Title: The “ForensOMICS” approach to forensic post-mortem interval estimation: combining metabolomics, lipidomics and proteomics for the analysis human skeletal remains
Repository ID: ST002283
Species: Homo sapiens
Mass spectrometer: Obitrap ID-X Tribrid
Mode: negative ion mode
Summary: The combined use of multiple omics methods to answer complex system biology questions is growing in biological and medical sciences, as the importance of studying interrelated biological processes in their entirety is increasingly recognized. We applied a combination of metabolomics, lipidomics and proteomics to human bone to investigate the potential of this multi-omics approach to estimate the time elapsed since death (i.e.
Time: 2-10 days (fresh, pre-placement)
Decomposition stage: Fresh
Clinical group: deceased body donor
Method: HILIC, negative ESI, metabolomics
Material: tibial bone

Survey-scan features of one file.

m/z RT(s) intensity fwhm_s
573.473 405 6.3e4 4
736.569 405 4.8e4 10
792.530 405 4.8e4 7
508.472 405 4.7e4 4
858.645 405 9.3e4 8
598.503 405 5.0e4 6
1044.701 405 4.4e4 8
1017.680 406 4.0e4 4
852.625 406 1.4e5 36
709.616 406 7.8e4 8
864.624 406 6.9e4 10
902.640 406 4.5e4 21
828.573 407 2.3e5 14
848.590 407 5.3e4 9
698.583 407 5.3e4 8
845.607 407 4.0e4 4
1035.727 408 6.7e4 16
667.513 408 6.6e4 8
906.631 408 5.3e4 14
890.638 408 5.3e4 9
584.487 408 5.2e4 3
869.648 408 4.7e4 4
869.534 408 4.0e4 13
959.679 408 1.6e5 27
812.548 408 1.1e5 5
885.604 408 9.1e4 7
734.531 408 7.9e4 4
880.658 408 6.6e4 19
915.651 408 6.3e4 16
1047.771 408 5.7e4 8
805.546 408 5.2e4 5
772.579 408 4.8e4 16
877.640 409 1.6e5 11
885.553 409 1.6e5 6
689.554 409 1.2e5 5
941.592 409 9.3e4 6
1061.744 409 8.6e4 12
906.673 409 7.3e4 16
853.595 409 7.2e4 5
527.288 409 5.9e4 64
741.550 409 4.5e4 5
879.536 409 1.0e5 5
739.549 409 8.7e4 5
915.691 410 1.2e5 21
771.576 410 7.8e4 15
841.594 410 6.4e4 9
947.523 410 4.9e4 6
935.574 410 4.3e4 5
877.595 410 4.3e4 5
1049.784 410 3.9e4 16
905.669 411 1.2e5 13
799.532 411 1.0e5 5
1059.729 411 7.0e4 9
1137.890 411 5.1e4 6
911.620 411 5.9e4 8
953.540 411 5.5e4 6
893.629 411 5.5e4 19
1050.709 411 5.4e4 24
863.562 411 5.2e4 7
619.503 412 1.7e5 5
559.345 412 1.2e5 38
1075.724 412 7.6e4 14
854.641 412 7.5e4 14
674.501 412 6.9e4 5
1091.720 412 5.5e4 15
942.595 412 5.4e4 5
421.279 412 3.9e4 14
648.480 412 2.2e5 6
593.440 412 1.8e5 5
974.738 412 4.9e4 9
960.683 413 1.1e5 31
942.709 413 8.0e4 10
806.585 413 6.0e4 7
1016.741 413 5.4e4 21
534.487 413 4.9e4 3
1043.697 413 4.4e4 9
903.614 413 1.0e5 6
867.615 413 7.3e4 44
827.565 413 6.5e4 7
949.734 413 5.9e4 6
676.391 413 5.1e4 36
1034.711 413 3.8e4 11
899.622 414 1.7e5 6
853.636 414 1.2e5 24
1049.705 414 7.5e4 15
563.430 414 7.1e4 5
929.629 414 5.9e4 5
452.311 414 5.8e4 37
928.676 414 5.0e4 16
951.667 414 4.8e4 7
967.607 414 4.7e4 4
439.282 414 4.3e4 20
985.695 415 2.3e5 21
764.541 415 1.3e5 6
757.560 415 9.9e4 14
839.621 415 6.4e4 10
841.636 415 5.1e4 7
886.667 415 3.9e4 5
764.576 416 2.1e5 31
765.546 416 1.1e5 5
766.588 416 9.4e4 9
1016.221 416 6.7e4 5
1044.239 416 5.7e4 5
1015.220 416 5.4e4 5
876.661 416 4.6e4 17
1129.261 416 4.5e4 5
639.445 416 4.0e4 4
890.672 416 1.2e5 7
1017.219 416 7.8e4 5
1042.239 416 6.9e4 5
965.541 417 3.9e4 5
753.586 418 1.2e5 5
709.554 418 7.0e4 7
1043.240 418 5.2e4 5
1130.260 418 4.7e4 3
891.536 418 4.6e4 5
683.544 419 1.3e5 8
897.554 419 1.1e5 5
923.677 419 8.6e4 10
783.574 419 7.4e4 7
810.570 419 6.6e4 10
701.551 419 6.6e4 4
873.644 419 6.3e4 23
790.557 419 1.3e5 6
1017.679 419 5.5e4 12
930.699 419 4.4e4 6
726.385 420 6.5e4 36
944.687 420 5.5e4 31
1125.891 420 5.3e4 5
789.586 420 1.9e5 13
481.329 420 1.4e5 56
858.644 420 1.2e5 7
483.326 420 5.9e4 53
827.615 420 5.0e4 32
825.606 421 2.2e5 34
445.258 421 1.2e5 39
811.627 421 7.7e4 5
857.646 421 5.6e4 9
878.666 421 4.6e4 12
919.550 421 4.1e4 5
774.485 421 6.0e4 21
777.586 422 2.3e5 8
885.659 422 9.7e4 20
809.575 422 9.5e4 6
775.595 422 8.8e4 6
847.588 422 8.5e4 8
869.653 422 6.6e4 6
1139.900 422 4.7e4 8
681.529 423 2.0e5 5
906.632 423 5.3e4 26
943.605 423 4.8e4 6
736.548 423 4.0e4 2
875.619 424 1.9e5 8
648.369 424 1.3e5 51
829.617 424 1.3e5 6
772.374 424 7.6e4 9
633.341 424 6.1e4 6
831.597 424 4.7e4 5
675.388 424 9.3e4 8
888.664 425 4.9e4 17
569.334 426 1.8e5 72
861.603 426 1.3e5 16
745.560 426 1.2e5 6
596.479 426 7.4e4 5
561.302 426 6.4e4 13
650.367 426 6.1e4 19
431.190 426 5.5e4 8
438.287 426 5.3e4 10
606.322 426 4.9e4 38
878.639 426 4.6e4 9
932.645 426 4.5e4 7
586.325 426 4.4e4 32
508.348 426 2.0e5 26
902.640 426 1.1e5 6
606.508 426 1.0e5 7
573.483 426 8.2e4 5
1096.696 426 6.7e4 6
941.591 426 6.2e4 6
817.577 426 6.1e4 14
1040.717 426 5.8e4 5
1018.682 426 5.8e4 12
623.498 426 5.6e4 4
411.268 426 5.1e4 9
556.492 427 1.7e5 5
841.592 427 1.3e5 5
546.464 427 1.3e5 5
1014.706 427 1.2e5 6
421.297 427 9.5e4 21
1013.740 427 8.4e4 5
440.887 427 7.2e4 27
1037.703 427 6.5e4 5
859.587 427 6.1e4 8
956.610 427 5.2e4 5
379.267 427 2.4e5 10
931.686 427 1.8e5 7
951.706 427 1.6e5 14
788.541 427 1.3e5 10
907.686 427 1.3e5 7
826.610 427 1.2e5 33
929.674 427 1.0e5 7
